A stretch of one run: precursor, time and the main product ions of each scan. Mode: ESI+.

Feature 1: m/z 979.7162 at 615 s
-----
615.537[74]
625.514[28]
639.527[41]
647.502[29]
878.731[23]
903.736[744]
939.807[999]
960.796[505]
-----

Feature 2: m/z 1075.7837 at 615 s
-----
195.036[126]
641.545[23]
828.696[21]
903.735[92]
939.807[119]
960.794[34]
979.763[999]
986.690[38]
986.818[133]
1075.778[57]
-----

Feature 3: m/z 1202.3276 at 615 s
-----
195.036[172]
221.084[25]
355.072[46]
429.092[52]
503.107[44]
641.549[60]
828.712[25]
903.728[87]
939.803[82]
960.803[46]
979.768[999]
986.708[62]
986.818[173]
1075.681[24]
1075.732[21]
1075.796[45]
1185.293[25]
1202.331[645]
-----

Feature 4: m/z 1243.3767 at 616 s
-----
195.036[75]
299.062[60]
355.071[109]
359.032[33]
415.033[45]
429.089[138]
503.106[66]
828.696[39]
903.750[102]
939.790[66]
939.832[35]
960.791[54]
979.766[999]
986.817[183]
1075.758[33]
1075.793[63]
1201.937[51]
1202.330[924]
-----

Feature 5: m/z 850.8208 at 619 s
-----
263.236[32]
264.240[28]
548.472[40]
549.482[121]
550.488[233]
551.495[421]
552.503[551]
553.505[505]
575.500[423]
576.502[999]
577.505[996]
578.518[247]
579.522[248]
604.535[47]
605.539[63]
827.707[51]
833.748[62]
848.084[38]
-----

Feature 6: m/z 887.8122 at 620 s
-----
239.237[48]
263.237[54]
265.252[63]
313.274[42]
337.272[21]
339.289[40]
573.489[61]
575.500[999]
577.516[902]
588.499[24]
589.515[28]
590.521[48]
600.502[34]
601.516[919]
603.531[198]
857.757[22]
869.848[22]
870.755[38]
-----

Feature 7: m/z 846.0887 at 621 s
-----
575.500[999]
599.498[206]
651.532[229]
-----

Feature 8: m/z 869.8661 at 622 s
-----
527.476[39]
545.491[45]
575.502[55]
577.518[51]
601.515[234]
839.742[86]
854.724[99]
857.753[999]
-----

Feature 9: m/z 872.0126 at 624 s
-----
184.072[71]
509.458[47]
523.469[98]
537.485[999]
551.499[446]
565.516[120]
589.519[24]
601.516[224]
810.596[517]
810.750[883]
853.763[23]
-----

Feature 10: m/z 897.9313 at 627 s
-----
263.237[35]
265.253[37]
339.288[23]
561.484[26]
563.503[24]
573.488[31]
575.501[243]
577.518[42]
587.503[130]
589.516[999]
591.532[884]
601.518[734]
603.532[324]
615.533[273]
617.547[90]
629.544[33]
871.775[30]
888.793[28]
-----

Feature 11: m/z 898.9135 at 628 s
-----
287.237[67]
313.268[93]
339.289[53]
551.501[328]
575.502[137]
577.516[783]
579.531[125]
589.516[437]
591.531[339]
597.485[59]
599.500[656]
600.506[74]
601.516[999]
603.530[151]
615.528[113]
625.517[429]
880.743[54]
881.753[479]
-----

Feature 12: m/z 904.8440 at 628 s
-----
59.064[67]
551.503[69]
577.516[232]
579.529[66]
599.500[163]
601.514[269]
602.514[102]
603.523[174]
604.531[159]
605.540[183]
606.543[101]
607.542[96]
625.516[126]
630.542[58]
881.753[105]
887.788[131]
897.775[105]
898.783[999]
-----

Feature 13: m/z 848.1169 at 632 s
-----
239.237[23]
264.270[31]
313.271[20]
549.485[56]
551.500[509]
552.501[548]
559.512[21]
574.483[38]
577.515[999]
579.539[78]
630.614[56]
648.612[36]
648.639[33]
651.531[178]
833.594[30]
833.752[923]
-----

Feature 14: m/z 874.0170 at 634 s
-----
552.502[28]
575.499[155]
576.502[62]
577.517[247]
578.519[34]
579.531[183]
600.505[53]
603.532[282]
841.759[54]
852.792[40]
856.738[22]
859.770[999]
-----

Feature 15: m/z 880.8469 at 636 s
-----
549.490[66]
551.500[88]
563.502[228]
565.518[752]
577.517[895]
578.513[140]
579.520[233]
580.529[130]
581.534[121]
582.538[82]
583.547[44]
591.533[999]
593.549[80]
604.538[33]
605.546[257]
606.543[160]
607.548[112]
864.797[147]
-----

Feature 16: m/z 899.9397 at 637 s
-----
565.520[138]
577.514[251]
578.513[190]
579.520[199]
580.527[177]
581.534[177]
582.539[89]
583.548[58]
591.533[219]
600.503[85]
602.521[70]
604.536[72]
605.539[169]
606.544[213]
607.544[170]
880.742[113]
880.811[999]
882.755[60]
-----

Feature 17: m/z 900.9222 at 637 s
-----
203.178[53]
269.226[62]
287.236[103]
313.272[53]
341.304[61]
577.515[135]
578.515[75]
579.531[999]
599.500[425]
600.504[60]
601.517[947]
602.520[95]
603.531[655]
605.540[58]
606.542[45]
627.533[337]
880.809[369]
883.769[414]
-----

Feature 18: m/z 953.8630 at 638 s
-----
313.253[64]
601.517[271]
603.532[232]
604.535[68]
605.548[679]
606.552[999]
607.564[91]
608.566[160]
627.533[193]
629.548[391]
631.564[450]
632.567[195]
651.531[186]
652.536[381]
653.548[129]
654.552[277]
655.563[66]
936.806[436]
-----

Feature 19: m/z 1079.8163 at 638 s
-----
195.036[599]
604.536[31]
605.545[238]
606.550[376]
607.565[41]
608.567[67]
631.568[31]
632.565[65]
651.530[68]
652.534[152]
653.548[48]
654.548[106]
936.810[116]
953.832[999]
1079.813[510]
-----

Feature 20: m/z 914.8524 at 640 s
-----
265.253[36]
269.225[40]
287.236[71]
575.501[270]
577.516[249]
589.518[405]
591.531[960]
593.547[999]
599.499[84]
603.531[679]
605.547[188]
613.515[104]
617.548[510]
619.559[72]
627.534[99]
641.544[75]
890.782[43]
897.784[140]
-----

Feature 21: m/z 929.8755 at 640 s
-----
579.532[262]
580.535[391]
600.504[174]
601.516[373]
602.519[419]
603.532[328]
604.534[393]
605.547[367]
606.550[611]
627.531[514]
628.534[892]
629.547[527]
630.550[849]
631.564[385]
632.565[688]
655.562[206]
656.565[460]
912.803[999]
-----

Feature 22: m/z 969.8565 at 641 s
-----
59.064[60]
577.515[24]
599.500[31]
603.532[32]
605.546[105]
608.568[29]
609.567[23]
627.531[42]
629.547[19]
631.561[29]
652.534[15]
653.544[100]
655.562[128]
657.575[83]
681.576[37]
937.816[59]
954.836[101]
969.852[999]
-----

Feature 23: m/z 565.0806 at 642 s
-----
195.035[254]
268.950[26]
310.996[49]
329.005[136]
353.042[26]
371.053[999]
429.370[167]
561.521[843]
565.079[75]
-----

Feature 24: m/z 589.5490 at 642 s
-----
95.087[21]
195.036[345]
201.044[49]
253.251[23]
263.238[20]
268.949[46]
310.995[80]
329.006[193]
353.044[39]
369.890[28]
371.024[21]
371.052[999]
395.071[90]
429.371[73]
561.520[722]
564.542[52]
565.081[70]
587.675[29]
-----

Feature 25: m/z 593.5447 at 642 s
-----
371.051[17]
561.523[26]
589.523[252]
591.531[803]
593.546[999]
-----

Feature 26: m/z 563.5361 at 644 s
-----
201.041[35]
217.017[999]
219.052[37]
269.007[27]
395.073[57]
411.050[148]
563.533[926]
-----

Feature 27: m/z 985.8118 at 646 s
-----
603.533[37]
605.545[69]
625.517[41]
631.563[61]
633.579[104]
653.546[89]
659.594[111]
679.562[101]
681.580[69]
683.596[35]
707.597[45]
945.851[60]
959.795[212]
963.837[131]
980.861[902]
985.804[999]
-----

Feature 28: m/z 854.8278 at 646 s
-----
551.502[124]
552.502[351]
553.507[353]
579.530[999]
580.534[459]
581.537[664]
652.534[42]
793.558[33]
793.604[84]
-----

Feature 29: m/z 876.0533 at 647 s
-----
551.500[82]
552.504[330]
553.507[264]
575.500[81]
576.503[191]
577.515[87]
578.518[166]
579.528[379]
580.533[537]
581.537[623]
601.514[83]
602.517[196]
604.534[26]
793.606[25]
854.806[999]
858.756[28]
-----

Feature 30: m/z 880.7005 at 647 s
-----
551.501[47]
552.502[34]
553.506[28]
576.500[20]
577.516[341]
578.519[958]
579.522[999]
580.533[751]
581.537[671]
605.547[271]
606.549[841]
607.553[894]
608.565[32]
609.568[38]
854.806[35]
863.790[47]
875.787[54]
878.032[42]
-----

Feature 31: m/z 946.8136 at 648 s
-----
59.063[591]
575.500[171]
577.515[69]
601.514[207]
603.532[879]
605.547[280]
629.547[709]
631.563[999]
633.579[652]
657.580[216]
913.820[52]
943.866[93]
-----

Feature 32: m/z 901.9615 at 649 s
-----
600.500[27]
601.515[79]
602.520[157]
603.534[56]
604.536[94]
631.563[999]
884.780[46]
-----

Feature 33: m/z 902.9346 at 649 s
-----
575.497[50]
577.517[34]
600.506[22]
601.515[427]
602.519[171]
603.531[999]
604.535[112]
605.545[361]
629.545[82]
631.563[243]
884.775[31]
885.782[94]
899.962[22]
-----

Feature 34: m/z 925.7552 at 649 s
-----
575.502[54]
577.512[24]
601.515[323]
602.520[52]
603.532[830]
604.534[46]
605.546[324]
629.549[69]
631.566[28]
885.787[72]
901.802[73]
902.727[48]
902.815[999]
908.778[22]
-----

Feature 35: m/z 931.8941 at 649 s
-----
575.501[105]
576.504[157]
601.516[235]
602.520[667]
603.532[656]
604.534[898]
605.549[214]
606.551[346]
629.547[565]
630.551[918]
631.564[650]
632.565[999]
633.580[508]
634.582[825]
657.579[112]
658.582[258]
914.823[407]
925.776[107]
-----

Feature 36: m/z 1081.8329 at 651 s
-----
195.035[480]
649.518[70]
685.610[94]
711.619[28]
735.630[67]
923.810[39]
971.866[436]
1015.866[102]
1032.775[52]
1032.889[999]
1081.845[883]
-----

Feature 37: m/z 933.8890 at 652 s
-----
59.064[98]
575.502[110]
591.534[135]
603.532[749]
604.534[99]
605.547[317]
606.545[54]
617.548[504]
619.563[999]
621.579[299]
631.561[216]
632.563[106]
633.571[124]
634.582[138]
635.584[58]
636.592[58]
645.579[144]
918.819[190]
-----

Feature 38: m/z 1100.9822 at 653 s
-----
547.471[29]
549.487[45]
573.481[41]
575.500[71]
577.515[27]
599.499[51]
673.605[27]
685.612[125]
827.703[83]
829.718[51]
909.786[88]
912.808[30]
965.850[63]
982.878[119]
994.760[78]
994.869[165]
997.883[999]
1100.971[496]
-----

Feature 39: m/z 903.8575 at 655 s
-----
576.502[27]
600.503[23]
601.514[62]
602.519[122]
603.531[162]
604.535[315]
605.544[61]
606.551[101]
630.552[24]
886.785[83]
895.814[94]
897.785[999]
-----

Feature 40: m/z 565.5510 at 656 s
-----
71.088[17]
195.036[155]
217.018[710]
268.949[16]
310.996[24]
329.007[65]
371.053[428]
411.048[114]
565.551[999]
-----

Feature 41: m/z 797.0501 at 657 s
-----
369.350[146]
523.470[27]
565.552[56]
603.026[136]
633.577[999]
668.629[32]
797.052[100]
-----

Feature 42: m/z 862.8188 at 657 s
-----
369.351[62]
523.470[56]
551.495[39]
561.521[135]
563.535[368]
565.552[724]
575.499[187]
577.515[97]
589.552[828]
591.565[51]
603.028[234]
603.532[86]
633.577[901]
796.630[46]
796.733[42]
797.053[119]
845.788[142]
862.813[999]
-----

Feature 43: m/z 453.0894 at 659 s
-----
217.017[457]
259.064[999]
453.088[210]
-----

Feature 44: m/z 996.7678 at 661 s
-----
599.501[31]
697.609[20]
699.624[60]
803.064[22]
911.799[592]
914.808[20]
938.815[40]
973.885[999]
979.861[59]
996.774[539]
-----

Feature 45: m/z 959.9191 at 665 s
-----
573.485[132]
574.488[196]
575.500[295]
576.504[435]
601.515[260]
602.519[421]
604.534[158]
657.577[92]
658.581[196]
659.594[305]
660.597[641]
661.609[470]
662.613[999]
685.609[248]
686.613[637]
687.626[238]
688.628[273]
942.851[327]
-----

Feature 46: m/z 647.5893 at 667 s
-----
217.017[999]
411.044[213]
453.091[24]
647.592[813]
-----

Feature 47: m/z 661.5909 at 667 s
-----
217.017[21]
293.244[23]
327.058[10]
368.193[12]
369.350[463]
411.050[18]
647.349[12]
647.592[280]
656.551[20]
656.595[22]
656.626[40]
661.596[999]
-----

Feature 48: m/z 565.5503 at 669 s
-----
57.073[11]
71.087[13]
195.035[174]
268.950[17]
310.995[33]
329.008[75]
353.041[14]
371.053[558]
563.537[204]
565.552[999]
-----

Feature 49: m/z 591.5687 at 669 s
-----
195.035[42]
329.007[31]
371.053[192]
563.540[34]
565.550[556]
589.695[15]
591.568[999]
-----

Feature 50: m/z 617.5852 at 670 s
-----
371.053[48]
565.551[155]
591.567[999]
617.583[340]
-----

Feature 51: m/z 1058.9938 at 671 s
-----
573.486[33]
601.513[296]
673.610[324]
675.624[333]
687.627[21]
701.639[30]
955.867[32]
972.892[999]
1058.991[404]
-----

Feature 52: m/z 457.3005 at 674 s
-----
59.064[999]
195.035[191]
263.079[517]
396.999[997]
457.294[486]
-----

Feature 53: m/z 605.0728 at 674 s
-----
195.040[28]
217.017[999]
332.993[31]
396.992[35]
411.044[796]
457.098[21]
457.118[26]
457.322[38]
605.077[76]
-----

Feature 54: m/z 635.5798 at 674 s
-----
71.089[27]
217.017[999]
396.989[75]
411.046[735]
457.296[42]
604.529[58]
604.574[25]
605.058[25]
605.074[44]
-----

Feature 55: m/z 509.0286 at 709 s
-----
217.018[22]
262.979[33]
272.976[63]
273.975[28]
274.961[25]
290.986[54]
315.002[56]
315.062[20]
344.984[38]
348.872[29]
364.898[42]
366.883[81]
380.897[44]
406.941[31]
448.992[999]
450.976[464]
466.998[42]
509.025[267]
-----

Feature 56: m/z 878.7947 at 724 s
-----
551.499[9]
575.499[10]
576.504[32]
577.515[299]
578.519[116]
579.528[301]
580.534[22]
581.537[20]
598.485[11]
603.531[23]
604.535[82]
605.545[328]
622.486[8]
819.036[20]
861.779[14]
875.952[10]
876.027[11]
878.804[999]
-----

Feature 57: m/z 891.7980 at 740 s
-----
59.063[55]
184.073[59]
591.526[51]
592.535[71]
594.546[21]
603.532[25]
604.533[50]
618.545[26]
786.597[999]
806.557[59]
809.577[40]
-----

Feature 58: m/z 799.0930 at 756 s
-----
217.017[570]
393.035[27]
411.045[999]
587.054[99]
605.071[360]
781.078[40]
799.099[177]
-----

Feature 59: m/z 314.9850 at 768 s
-----
59.063[39]
172.862[59]
184.978[88]
194.908[42]
195.037[62]
196.899[45]
212.904[88]
217.017[107]
230.916[37]
232.992[427]
242.188[46]
254.975[275]
255.000[127]
256.952[43]
269.004[50]
274.972[187]
298.172[56]
314.987[999]
-----

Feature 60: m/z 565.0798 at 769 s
-----
195.036[243]
268.949[29]
310.996[52]
329.007[135]
353.043[26]
371.054[999]
565.080[71]
-----

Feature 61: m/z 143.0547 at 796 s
-----
58.069[42]
59.064[999]
60.047[165]
84.083[316]
101.011[51]
101.036[35]
101.109[579]
102.091[131]
-----

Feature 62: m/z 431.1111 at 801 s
-----
116.967[44]
172.941[32]
195.035[893]
196.921[24]
232.962[34]
237.082[999]
256.965[94]
274.975[574]
292.985[238]
298.224[39]
315.005[25]
317.029[23]
431.108[32]
-----

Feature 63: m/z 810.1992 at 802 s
-----
195.036[109]
237.082[24]
310.998[24]
329.005[49]
371.054[387]
557.159[42]
565.072[21]
616.173[999]
810.203[870]
-----

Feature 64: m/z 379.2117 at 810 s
-----
143.155[158]
149.023[999]
172.944[189]
195.035[102]
197.126[178]
214.155[221]
214.954[582]
232.964[650]
234.959[112]
250.973[219]
256.966[127]
274.979[157]
275.010[262]
276.974[223]
293.021[128]
294.983[109]
296.170[99]
336.956[187]
-----

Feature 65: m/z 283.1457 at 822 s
-----
59.064[153]
114.961[434]
171.023[736]
182.081[172]
195.038[121]
200.971[293]
217.014[99]
218.982[644]
227.085[554]
234.958[138]
236.993[999]
241.115[134]
241.130[99]
241.156[163]
241.998[163]
260.006[206]
265.217[86]
278.010[131]
-----

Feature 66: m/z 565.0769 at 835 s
-----
195.036[290]
268.949[28]
310.996[63]
329.006[150]
353.043[31]
371.053[999]
565.080[62]
-----

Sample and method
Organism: Rattus norvegicus
Preparation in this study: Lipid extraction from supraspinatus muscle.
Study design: Rats received bilateral rotator cuff tears of the supraspinatus muscle. Muscle lipidomes were profiled at 0, 10, 30 and 60 days after surgery to follow changes over time.
Sample: setting: right shoulder; time: 60 days after surgery; health: rotator cuff tear; material: supraspinatus muscle
Title: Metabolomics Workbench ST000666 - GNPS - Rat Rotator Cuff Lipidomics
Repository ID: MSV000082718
